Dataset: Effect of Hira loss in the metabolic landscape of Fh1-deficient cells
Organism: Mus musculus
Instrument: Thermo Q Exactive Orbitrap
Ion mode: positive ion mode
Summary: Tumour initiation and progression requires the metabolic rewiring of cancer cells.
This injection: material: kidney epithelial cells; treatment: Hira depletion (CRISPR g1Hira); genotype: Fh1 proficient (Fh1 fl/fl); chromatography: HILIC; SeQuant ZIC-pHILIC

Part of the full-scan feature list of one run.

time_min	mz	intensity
6.94	396.168	4.6e5
6.94	286.201	4.2e5
6.94	162.119	4.1e5
6.94	198.112	3.5e5
6.94	137.060	2.7e5
6.94	164.119	2.5e5
6.94	158.117	2.3e5
6.94	220.182	2.2e5
6.96	117.074	9.5e5
6.96	166.053	5.7e5
6.96	161.092	4.9e5
6.96	391.283	4.7e5
6.96	148.042	4.2e5
6.96	70.065	4.0e5
6.96	125.107	3.3e5
6.96	252.048	2.5e5
6.96	340.122	2.5e5
6.98	206.081	5.9e5
6.98	226.107	4.1e5
6.98	198.097	3.8e5
6.98	127.086	3.0e5
6.98	210.113	2.3e5
6.98	163.060	2.3e5
7.00	182.072	1.2e6
7.00	118.065	1.1e6
7.00	235.080	9.0e5
7.00	145.049	5.2e5
7.00	111.117	5.0e5
7.00	148.047	4.6e5
7.00	212.117	4.1e5
7.00	207.639	3.9e5
7.00	180.102	3.4e5
7.00	289.139	3.1e5
7.00	225.123	3.0e5
7.01	166.058	2.5e6
7.01	250.051	2.5e6
7.01	257.149	1.9e6
7.01	182.089	1.1e6
7.01	365.206	1.1e6
7.01	244.118	4.5e5
7.01	369.213	3.4e5
7.01	363.154	3.2e5
7.01	163.109	3.0e5
7.01	170.081	2.9e5
7.03	149.023	5.6e5
7.03	212.074	5.3e5
7.03	336.180	4.6e5
7.03	193.133	4.5e5
7.03	262.143	4.4e5
7.03	164.070	4.3e5
7.03	224.111	4.3e5
7.03	127.039	3.1e5
7.03	85.028	2.5e5
7.05	88.076	1.3e6
7.05	142.086	5.8e5
7.05	302.070	5.3e5
7.05	162.105	4.7e5
7.05	204.063	3.8e5
7.07	228.123	8.7e5
7.07	212.078	6.6e5
7.07	158.081	6.2e5
7.07	158.154	4.5e5
7.07	248.124	3.5e5
7.07	437.132	3.3e5
7.07	174.992	2.4e5
7.07	212.176	2.3e5
7.07	129.102	2.2e5
7.09	223.107	2.7e6
7.09	239.138	1.7e6
7.09	124.047	6.4e5
7.09	246.133	3.0e5
7.11	183.078	9.8e5
7.11	107.048	2.8e5
7.11	248.169	2.4e5
7.11	421.232	2.4e5
7.11	318.154	2.4e5
7.13	148.097	3.6e5
7.13	135.101	2.5e5
7.15	252.997	7.3e5
7.15	121.065	7.1e5
7.15	212.075	4.7e5
7.15	140.011	4.2e5
7.15	91.054	3.8e5
7.15	134.081	2.8e5
7.15	388.196	2.7e5
7.15	212.012	2.5e5
7.15	177.054	2.4e5
7.17	226.045	6.7e5
7.17	120.052	4.6e5
7.17	72.081	2.5e5
7.17	612.182	2.4e5
7.19	193.095	6.6e5
7.21	79.006	2.9e5
7.21	211.108	2.4e5
7.23	160.133	1.1e6
7.23	178.122	6.5e5
7.23	292.035	2.4e5
7.27	98.984	3.0e5
7.28	150.058	6.3e5
7.28	166.053	4.0e5
7.28	79.450	3.3e5
7.28	272.133	2.4e5
7.34	212.060	2.4e5
7.38	144.102	8.2e5
7.44	79.021	1.8e6
7.46	166.053	3.5e5
7.54	79.672	2.5e5
7.58	88.076	6.5e5
7.58	304.086	5.2e5
7.61	79.672	2.6e5
7.65	165.076	2.4e5
7.65	287.059	2.3e5
7.65	129.054	2.3e5
7.65	156.102	2.3e5
7.67	420.550	3.3e5
7.69	79.672	3.1e5
7.71	720.054	2.5e5
7.73	473.552	2.4e5
7.75	658.065	9.8e5
7.75	168.065	2.4e5
7.77	79.006	6.9e5
7.79	873.073	2.7e5
7.81	552.059	2.0e6
7.81	177.043	8.5e5
7.81	470.557	2.3e5
7.81	871.075	2.3e5
7.81	472.554	2.2e5
7.83	419.551	5.1e5
7.83	445.053	4.7e5
7.83	447.050	4.5e5
7.83	418.553	3.6e5
7.83	471.555	2.3e5
7.85	554.056	1.7e6
7.85	495.062	1.1e6
7.85	609.055	9.6e5
7.85	656.068	5.8e5
7.85	505.047	4.5e5
7.85	608.057	3.1e5
7.85	344.042	2.7e5
7.85	875.070	2.5e5
7.86	448.050	2.3e6
7.86	707.074	2.2e6
7.86	553.058	1.6e6
7.86	503.050	1.5e6
7.86	442.059	1.3e6
7.86	605.061	1.2e6
7.86	660.062	1.2e6
7.86	551.061	1.1e6
7.86	135.066	1.1e6
7.86	450.047	9.6e5
7.86	79.228	9.5e5
7.86	79.007	8.0e5
7.86	79.450	7.6e5
7.86	603.064	6.6e5
7.86	556.052	6.4e5
7.86	395.047	6.4e5
7.86	79.672	4.1e5
7.86	78.785	3.4e5
7.86	417.554	2.9e5
7.86	872.073	2.8e5
7.86	452.044	2.6e5
7.86	397.044	2.4e5
7.86	79.227	2.3e5
7.88	131.047	1.7e6
7.88	285.046	1.4e6
7.88	391.053	1.3e6
7.88	130.050	1.1e6
7.88	154.050	9.7e5
7.88	283.049	9.3e5
7.88	662.059	8.2e5
7.88	144.065	7.8e5
7.88	220.118	6.9e5
7.88	389.056	6.0e5
7.88	150.058	4.4e5
7.88	127.050	4.0e5
7.88	664.056	4.0e5
7.88	181.037	3.2e5
7.88	500.053	2.7e5
7.88	289.040	2.5e5
7.90	336.052	2.0e6
7.90	721.053	1.5e6
7.90	393.050	1.3e6
7.90	342.044	1.3e6
7.90	287.043	8.7e5
7.90	179.040	8.3e5
7.90	874.070	2.8e5
7.90	392.050	2.7e5
7.90	339.047	2.6e5
7.90	714.563	2.5e5
7.92	550.061	8.6e5
7.92	555.055	8.5e5
7.92	199.108	6.5e5
7.94	185.097	2.7e5
7.94	197.092	2.3e5
7.96	130.123	6.1e5
7.98	364.117	4.2e5
7.98	162.043	3.2e5
7.98	153.066	3.1e5
7.98	98.983	3.1e5
7.98	177.087	2.7e5
7.98	124.039	2.7e5
8.00	141.066	1.5e6
8.00	117.066	1.1e6
8.00	166.086	1.1e6
8.00	212.112	7.0e5
8.00	139.050	6.8e5
8.00	172.097	5.5e5
8.00	205.068	4.3e5
8.00	190.117	3.9e5
8.00	114.055	3.0e5
8.00	177.054	2.6e5
8.00	245.149	2.5e5
8.00	292.035	2.4e5
8.02	327.158	1.6e6
8.02	323.174	1.4e6
8.02	148.097	1.3e6
8.02	425.177	1.0e6
8.02	162.112	6.5e5
8.02	212.075	5.5e5
8.02	147.022	4.9e5
8.02	405.171	3.7e5
8.02	274.187	2.7e5
8.02	126.074	2.4e5
8.02	343.153	2.3e5
8.04	132.065	9.5e5
8.04	391.284	4.3e5
8.04	384.221	4.1e5
8.04	129.102	3.5e5
8.04	170.081	2.9e5
8.04	275.258	2.2e5
8.06	409.176	1.4e6
8.06	328.011	1.4e6
8.06	386.195	7.9e5
8.06	377.140	7.2e5
8.06	130.086	6.3e5
8.06	126.055	5.1e5
8.06	112.076	4.4e5
8.06	401.194	3.7e5
8.06	212.177	2.6e5
8.08	88.076	1.4e6
8.08	276.066	7.3e5
8.08	252.996	6.7e5
8.08	225.134	5.4e5
8.08	414.259	3.5e5
8.08	149.027	3.0e5
8.08	258.153	2.7e5
8.08	163.053	2.6e5
8.08	188.092	2.5e5
8.08	372.065	2.3e5
8.10	400.243	2.6e6
8.10	149.023	7.1e5
8.10	136.062	4.1e5
8.10	249.108	3.9e5
8.10	332.185	3.8e5
8.10	109.076	3.6e5
8.10	156.138	3.6e5
8.10	218.102	3.4e5
8.10	180.102	3.3e5
8.10	174.992	3.0e5
8.10	243.137	2.4e5
8.10	441.200	2.4e5
8.10	216.094	2.3e5
8.10	212.066	2.3e5
8.12	383.217	2.1e6
8.12	440.205	9.2e5
8.12	199.092	8.8e5
8.12	313.175	7.6e5
8.12	276.196	6.5e5
8.12	228.123	6.1e5
8.12	158.081	5.9e5
8.12	230.113	5.8e5
8.12	288.143	5.5e5
8.12	231.123	5.4e5
8.12	346.031	4.5e5
8.12	353.206	4.1e5
8.12	138.066	3.8e5
8.12	169.097	3.5e5
8.12	155.081	3.3e5
8.12	271.165	2.7e5
8.12	318.154	2.5e5
8.12	374.062	2.2e5
8.14	88.076	2.5e6
8.14	74.097	1.5e6
8.14	123.055	1.1e6
8.14	113.071	7.9e5
8.14	157.170	7.1e5
8.14	100.112	6.4e5
8.14	111.055	6.4e5
8.14	111.117	5.5e5
8.14	88.112	4.9e5
8.14	99.055	4.6e5
8.14	226.107	4.3e5
8.14	100.076	3.5e5
8.14	135.101	3.5e5
8.14	89.071	3.3e5
8.14	428.275	3.3e5
8.14	212.069	2.6e5
8.14	92.071	2.5e5
8.14	200.173	2.3e5
8.14	81.017	2.3e5
8.17	136.087	4.2e5
8.17	286.201	4.2e5
8.17	388.253	2.9e5
8.17	289.139	2.6e5
8.17	317.154	2.5e5
8.19	241.154	1.2e6
8.19	365.206	6.3e5
8.19	316.161	5.8e5
8.19	168.113	4.0e5
8.19	151.096	3.9e5
8.19	232.117	3.4e5
8.19	301.142	3.4e5
8.19	102.091	2.6e5
8.19	94.065	2.5e5
8.21	204.087	1.2e6
8.21	157.097	6.1e5
8.21	141.113	5.5e5
8.21	344.034	4.8e5
8.21	285.181	2.6e5
8.21	457.269	2.3e5
8.21	76.039	2.2e5
8.23	188.175	3.9e5
8.23	205.037	3.3e5
8.23	246.181	3.1e5
8.23	212.120	2.6e5
8.23	165.102	2.6e5
8.23	758.220	2.3e5
8.23	154.086	2.3e5
8.25	330.008	1.2e6
8.25	150.058	6.9e5
8.25	128.070	6.2e5
8.25	158.081	5.4e5
8.25	120.081	5.2e5
8.25	205.143	4.1e5
8.25	332.999	3.7e5
8.25	212.126	3.5e5
8.25	205.068	3.1e5
8.25	331.201	2.9e5
8.25	178.134	2.8e5
8.27	190.107	1.9e6
8.27	168.069	5.3e5
8.27	186.221	5.1e5
8.27	305.251	4.2e5
8.27	140.011	4.1e5
8.27	299.161	3.1e5
8.27	101.060	2.8e5
8.27	212.132	2.6e5
8.27	245.113	2.3e5
8.27	300.201	2.3e5
8.27	203.139	2.3e5
8.27	151.086	2.3e5
8.29	98.983	5.2e5
8.29	244.118	4.2e5
8.29	212.060	3.8e5
8.29	125.107	3.7e5
8.31	458.215	7.6e5
8.31	486.280	5.0e5
8.31	225.123	3.5e5
8.31	189.106	2.2e5
8.33	656.251	1.6e6
8.33	187.107	1.4e6
8.33	106.086	1.3e6
8.33	446.168	1.1e6
8.33	160.097	1.1e6
8.33	204.098	9.5e5
8.33	231.133	7.2e5
8.33	578.273	6.3e5
8.33	96.064	3.6e5
8.33	230.121	3.3e5
8.33	156.102	2.7e5
8.33	415.185	2.7e5
8.33	239.148	2.4e5
8.33	186.087	2.2e5
8.35	212.078	7.2e5
8.35	298.096	7.0e5
8.35	461.138	5.5e5
8.35	212.114	4.7e5
8.35	509.184	2.5e5
8.37	188.103	2.2e6
8.37	247.057	1.6e6
8.37	196.080	5.6e5
8.37	383.203	5.3e5
8.37	480.126	4.0e5
8.37	394.188	3.6e5
8.37	297.159	3.5e5
8.37	241.129	3.2e5
8.37	248.169	2.6e5
8.37	312.158	2.5e5
8.37	223.096	2.5e5
8.37	445.195	2.2e5
8.39	134.081	9.2e5
8.39	302.070	5.2e5
8.39	550.707	4.9e5
8.39	332.005	4.6e5
8.39	370.233	3.4e5
8.39	269.039	3.4e5
8.39	198.112	3.2e5
8.39	261.159	3.2e5
8.39	198.097	3.1e5
8.39	221.138	3.0e5
